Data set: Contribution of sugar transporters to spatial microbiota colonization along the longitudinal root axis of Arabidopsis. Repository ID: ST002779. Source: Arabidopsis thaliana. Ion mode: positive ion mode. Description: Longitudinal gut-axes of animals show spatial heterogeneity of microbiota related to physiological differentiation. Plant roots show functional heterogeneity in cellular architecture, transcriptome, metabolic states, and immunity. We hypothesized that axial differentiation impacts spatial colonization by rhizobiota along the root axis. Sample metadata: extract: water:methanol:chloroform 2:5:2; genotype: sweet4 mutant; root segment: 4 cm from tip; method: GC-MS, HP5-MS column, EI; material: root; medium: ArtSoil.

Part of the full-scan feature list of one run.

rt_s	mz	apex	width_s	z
956	72.0	4.6e3	4	-
956	115.0	4.0e3	3	-
956	86.0	2.3e3	4	-
956	116.0	6.1e3	2	-
956	188.0	5.5e3	2	-
956	174.0	4.1e3	3	-
956	187.1	3.2e3	2	-
956	230.0	2.9e3	3	-
956	242.0	2.6e3	2	-
957	359.1	1.4e4	2	1
957	74.1	1.2e4	3	-
957	374.1	1.1e4	2	1
957	101.0	8.4e3	3	-
957	173.0	7.5e3	2	-
957	171.0	6.9e3	3	-
957	172.0	4.9e3	3	-
957	175.0	3.4e3	4	-
957	70.0	2.5e3	7	-
957	132.0	4.0e3	4	-
957	99.0	3.1e3	4	-
957	102.0	3.1e3	4	-
957	201.0	2.1e3	3	-
960	257.1	6.2e3	3	-
960	186.0	5.6e3	2	-
960	158.0	4.4e3	2	-
960	213.0	4.1e3	2	-
960	84.0	3.3e3	3	-
960	128.0	3.0e3	2	-
960	146.1	2.9e3	2	-
960	89.0	2.7e3	3	-
960	228.0	2.4e3	2	-
960	185.0	2.4e3	2	-
960	216.0	2.3e3	2	-
960	156.0	2.2e3	2	-
960	144.0	1.7e3	3	-
960	227.1	8.6e3	2	-
960	130.1	6.4e3	3	-
960	202.0	5.4e3	2	-
960	232.1	4.1e3	2	-
960	170.0	2.9e3	2	-
960	184.0	2.5e3	2	-
960	439.2	2.0e3	9	-
960	233.0	4.3e3	3	-
960	142.0	2.6e3	4	-
960	215.0	2.5e3	11	-
961	438.2	2.8e3	11	-
961	187.0	3.8e3	3	-
962	437.2	6.7e3	11	-
963	118.0	1.8e3	8	-
963	308.1	1.2e4	2	1
963	146.1	4.8e3	2	-
963	410.1	1.7e3	2	1
964	278.1	1.9e3	5	-
965	322.1	1.5e4	5	1
965	277.1	4.6e3	5	-
965	104.0	2.9e3	7	-
965	273.1	3.6e3	6	-
965	307.1	1.0e4	5	-
965	262.0	6.7e3	5	-
965	320.1	7.1e3	5	-
965	324.1	3.2e3	4	-
965	263.1	2.7e3	5	-
965	247.0	2.1e3	4	-
966	249.0	5.3e3	5	-
966	306.1	5.1e3	5	-
966	119.0	4.0e3	8	-
966	291.1	3.5e3	5	-
966	248.0	3.2e3	5	-
966	334.1	2.3e3	4	-
966	347.1	1.7e3	7	-
966	117.0	1.2e4	5	-
966	206.1	8.3e3	4	-
966	351.1	3.5e3	5	-
966	193.0	1.9e3	7	-
966	287.0	1.8e3	4	-
966	222.0	1.7e3	4	-
966	176.9	1.7e3	4	-
966	219.1	1.2e4	7	-
966	331.1	7.7e3	3	-
966	157.0	6.1e3	4	-
966	221.1	5.6e3	4	-
966	321.1	4.8e3	5	-
966	91.0	3.9e3	8	-
966	332.1	3.8e3	3	-
966	333.1	2.4e3	3	-
966	305.1	7.9e3	3	-
966	231.1	6.1e3	3	-
966	229.1	6.0e3	4	-
966	163.0	4.8e3	3	1
966	345.1	3.0e3	4	-
966	250.0	2.0e3	5	-
966	81.0	1.8e3	4	-
966	271.1	1.5e4	2	1
966	243.1	1.4e4	2	1
966	191.1	1.3e4	3	1
966	133.0	1.0e4	8	-
966	220.1	6.0e3	2	-
966	143.0	5.0e3	4	-
966	145.0	2.8e3	5	-
966	451.2	2.1e3	2	1
966	169.0	1.5e4	2	1
966	203.0	3.9e3	2	-
966	155.0	2.6e3	3	-
968	85.0	3.6e3	4	-
969	327.1	1.7e3	2	-
973	245.0	1.8e3	4	-
974	441.2	1.0e4	2	1
974	382.1	3.7e3	2	-
974	161.0	3.0e3	2	-
974	317.2	2.1e3	2	-
975	291.1	1.2e4	2	-
975	456.2	8.5e3	2	1
975	293.1	8.0e3	2	1
975	189.0	5.5e3	2	-
975	134.0	4.2e3	3	-
975	243.1	3.9e3	2	-
975	230.1	3.5e3	2	-
975	203.0	3.3e3	2	-
975	177.0	3.1e3	2	-
975	419.2	2.8e3	2	-
975	215.0	2.6e3	2	-
975	135.0	2.4e3	3	-
975	367.1	1.5e4	2	1
975	433.2	1.5e4	2	-
975	103.0	1.4e4	2	1
975	205.1	1.1e4	2	-
975	393.2	8.7e3	2	1
975	434.2	7.3e3	2	1
975	507.3	6.5e3	2	1
975	143.0	5.0e3	2	-
975	292.1	4.7e3	2	-
975	206.1	4.5e3	2	-
975	190.1	3.6e3	2	-
975	130.0	3.6e3	3	-
975	231.0	2.7e3	2	-
975	157.0	2.7e3	2	-
975	175.0	2.2e3	4	-
975	304.1	2.1e3	2	-
975	509.2	2.0e3	2	1
975	309.1	1.9e3	2	-
975	369.1	5.6e3	3	-
975	279.1	3.2e3	2	-
976	267.0	1.0e4	3	1
976	145.0	3.1e3	3	-
976	400.0	2.2e3	2	-
976	370.1	1.8e3	3	-
976	503.2	1.4e4	2	1
976	295.1	1.3e4	2	1
976	401.0	1.1e4	2	1
976	327.0	8.2e3	2	1
976	461.0	5.2e3	2	1
976	417.1	4.5e3	2	1
976	399.0	4.2e3	2	-
976	535.0	3.4e3	2	1
976	384.9	2.4e3	2	1
976	249.0	2.0e3	2	-
976	490.1	1.8e3	2	-
976	578.2	1.8e3	2	-
976	533.0	1.8e3	2	1
976	462.9	1.8e3	2	1
976	537.0	1.7e3	1	1
976	415.0	1.5e4	2	1
976	358.1	1.4e4	2	1
976	325.0	6.3e3	2	1
976	505.1	4.4e3	2	1
976	339.0	3.4e3	2	-
976	489.1	3.2e3	2	-
976	577.2	3.0e3	2	-
976	475.0	2.9e3	2	1
976	459.0	2.0e3	2	1
976	251.0	2.0e3	2	-
976	232.1	1.5e4	2	-
976	233.1	4.3e3	2	1
981	117.0	6.0e3	2	-
981	327.2	4.4e3	2	1
981	132.0	3.4e3	2	-
981	145.0	2.1e3	2	-
983	341.0	2.1e3	2	-
985	361.1	2.2e3	2	1
986	205.1	1.6e4	2	1
986	103.0	7.4e3	3	-
986	157.0	3.4e3	2	-
986	229.1	2.8e3	2	-
986	89.0	2.2e3	2	-
986	84.0	2.1e3	2	-
986	189.0	1.8e3	2	-
986	83.0	1.8e3	2	-
986	327.3	1.0e4	2	1
986	217.1	1.0e4	3	-
986	129.0	3.3e3	4	-
986	262.1	2.8e3	2	-
989	305.1	2.1e3	5	-
989	290.1	5.6e3	2	1
990	316.1	3.6e3	2	-
993	205.1	6.2e3	2	-
993	293.1	5.9e3	2	1
993	206.1	2.5e3	2	-
993	553.2	2.0e3	2	1
993	221.0	2.0e3	3	-
993	306.1	1.8e3	2	-
